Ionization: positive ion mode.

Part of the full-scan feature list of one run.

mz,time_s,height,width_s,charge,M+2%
297.084,899,8.1e0,10,-,-
482.416,900,1.7e1,8,1,-
533.350,900,1.6e1,5,-,-
187.929,900,9.1e0,8,-,-
381.174,901,1.9e1,8,-,-
156.989,901,6.1e0,7,-,-
363.163,902,2.8e1,15,-,-
570.463,902,2.6e1,7,-,-
229.149,902,2.6e1,33,-,-
585.227,902,2.5e1,10,-,-
111.521,902,1.5e1,12,-,-
885.345,902,1.0e1,10,-,-
137.970,902,8.1e0,11,-,-
811.433,902,5.1e0,6,-,-
506.200,903,2.9e1,11,-,-
676.200,903,1.9e1,5,-,-
270.282,903,1.7e1,9,-,-
781.572,903,9.1e0,12,-,-
466.306,904,2.4e1,19,-,-
101.969,904,2.3e1,11,-,-
100.958,904,1.2e1,11,-,-
528.305,904,1.1e1,10,-,-
526.441,905,2.7e1,27,-,-
970.638,905,2.6e1,3,1,-
773.529,905,2.2e1,6,-,-
544.194,905,1.7e1,10,-,-
471.263,906,3.1e1,6,-,-
506.196,906,2.8e1,14,-,-
149.936,906,2.0e1,10,-,-
102.509,906,1.1e1,40,-,-
754.493,907,3.2e1,6,-,-
147.939,907,2.1e1,12,-,-
716.552,907,2.0e1,6,-,-
363.157,907,1.9e1,6,-,-
740.528,907,9.1e0,12,-,-
366.319,907,8.1e0,10,-,-
438.390,908,1.0e1,11,-,-
496.433,908,1.0e1,9,-,-
171.149,908,9.1e0,10,-,-
154.972,908,4.1e0,13,-,-
